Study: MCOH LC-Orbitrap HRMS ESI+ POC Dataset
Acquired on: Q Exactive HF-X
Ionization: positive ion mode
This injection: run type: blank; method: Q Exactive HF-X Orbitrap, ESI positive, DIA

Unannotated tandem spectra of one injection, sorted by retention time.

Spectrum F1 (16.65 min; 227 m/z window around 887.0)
184.074(100.0%)
128.954(45.4%)
86.103(31.3%)
95.090(26.4%)
91.063(23.6%)
167.056(19.5%)
109.101(19.4%)
800.618(19.0%)
81.077(18.8%)
125.000(16.4%)
73.047(15.7%)
769.136(15.1%)
83.093(14.4%)
71.086(14.2%)
97.105(12.2%)
249.158(10.8%)
85.108(10.3%)
123.117(10.2%)

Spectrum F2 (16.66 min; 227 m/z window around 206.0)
100.116(100.0%)
55.055(25.9%)
78.999(23.4%)
83.093(18.6%)
149.024(16.5%)
107.050(14.4%)
98.988(12.7%)
62.982(12.2%)
95.054(11.4%)
65.039(10.1%)
57.070(9.8%)
69.070(9.7%)
163.039(8.7%)
79.059(8.3%)
91.059(8.2%)
95.090(8.1%)
81.077(8.1%)
97.105(7.6%)

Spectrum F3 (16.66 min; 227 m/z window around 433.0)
55.055(100.0%)
100.116(79.4%)
149.024(48.2%)
98.988(32.7%)
83.093(29.5%)
105.071(27.4%)
57.070(23.4%)
210.149(19.4%)
73.047(17.7%)
107.050(17.7%)
182.154(16.3%)
111.044(15.6%)
91.059(14.7%)
71.086(12.4%)
81.077(12.3%)
82.073(12.0%)
67.054(11.9%)
95.090(11.5%)

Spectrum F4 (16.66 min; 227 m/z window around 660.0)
73.047(100.0%)
100.116(75.4%)
91.063(62.9%)
167.056(54.3%)
149.045(44.5%)
182.154(36.6%)
475.004(27.2%)
210.149(23.3%)
83.093(16.8%)
55.055(15.1%)
57.070(14.6%)
209.165(13.6%)
476.004(12.0%)
69.070(10.5%)
70.065(10.0%)
95.090(10.0%)
111.044(9.5%)
81.077(9.2%)

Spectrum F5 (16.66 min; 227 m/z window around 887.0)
184.074(100.0%)
128.954(46.1%)
86.103(29.9%)
95.090(26.7%)
91.063(25.5%)
167.056(22.7%)
800.618(22.5%)
81.077(18.7%)
109.101(18.3%)
125.000(16.7%)
73.047(16.1%)
83.093(14.6%)
71.086(14.3%)
769.135(12.7%)
249.158(11.9%)
97.105(11.9%)
413.268(11.1%)
801.621(10.7%)

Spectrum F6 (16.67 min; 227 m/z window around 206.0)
100.116(100.0%)
55.055(27.1%)
78.999(24.0%)
149.024(21.7%)
83.093(18.6%)
107.051(14.1%)
98.988(13.0%)
62.982(12.3%)
95.054(12.3%)
65.039(11.1%)
57.070(10.7%)
163.039(9.8%)
69.070(9.3%)
81.077(9.3%)
91.060(8.7%)
105.071(8.4%)
97.105(8.4%)
79.059(8.0%)

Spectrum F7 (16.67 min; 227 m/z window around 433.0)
55.055(100.0%)
100.116(80.1%)
149.024(56.8%)
98.988(32.7%)
105.071(30.1%)
83.093(29.9%)
57.070(22.9%)
210.149(18.6%)
107.050(18.2%)
182.154(16.7%)
71.086(15.3%)
111.044(15.2%)
73.047(14.3%)
81.077(13.3%)
91.059(12.3%)
67.054(12.2%)
413.266(11.8%)
82.073(11.0%)

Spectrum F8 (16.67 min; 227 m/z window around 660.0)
100.116(100.0%)
73.047(90.2%)
91.063(58.0%)
167.056(52.4%)
182.154(49.6%)
149.045(40.8%)
210.149(34.7%)
475.004(25.9%)
83.093(20.9%)
209.165(20.5%)
55.055(18.8%)
57.070(17.9%)
95.090(14.2%)
81.077(13.5%)
111.044(13.2%)
69.070(13.0%)
70.065(12.9%)
476.004(12.8%)

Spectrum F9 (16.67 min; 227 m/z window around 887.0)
184.074(100.0%)
128.954(46.8%)
86.103(31.7%)
91.063(28.4%)
95.090(27.4%)
167.056(23.3%)
109.101(19.9%)
81.077(19.8%)
73.047(18.7%)
800.617(17.9%)
125.000(17.1%)
71.086(15.1%)
83.093(15.0%)
413.267(12.8%)
97.105(12.5%)
85.108(11.4%)
249.158(10.9%)
123.117(10.1%)

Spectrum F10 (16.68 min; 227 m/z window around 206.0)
100.116(100.0%)
55.055(25.1%)
78.999(24.0%)
149.023(21.4%)
83.093(17.6%)
107.050(15.6%)
98.988(12.7%)
62.982(12.1%)
57.070(11.0%)
95.054(10.6%)
69.070(10.0%)
91.060(9.6%)
65.039(9.2%)
79.059(8.8%)
81.077(8.7%)
163.039(8.4%)
105.071(8.2%)
95.090(8.0%)

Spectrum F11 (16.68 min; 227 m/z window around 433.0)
55.055(100.0%)
100.116(84.5%)
149.024(55.5%)
98.988(32.6%)
105.071(31.6%)
83.093(29.4%)
57.070(22.2%)
210.149(20.3%)
107.050(18.7%)
182.154(16.7%)
73.047(16.1%)
111.044(15.7%)
71.086(14.4%)
91.059(13.1%)
67.054(13.1%)
413.267(13.0%)
81.077(11.8%)
82.073(11.7%)

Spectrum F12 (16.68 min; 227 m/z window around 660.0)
100.116(100.0%)
73.047(55.6%)
182.154(47.1%)
91.063(35.4%)
210.149(33.1%)
167.056(26.1%)
55.055(22.5%)
83.093(22.5%)
57.070(21.0%)
149.045(20.7%)
209.165(18.7%)
70.065(15.5%)
95.090(15.1%)
69.070(14.4%)
81.077(14.3%)
111.044(13.1%)
128.071(11.7%)
67.054(11.0%)
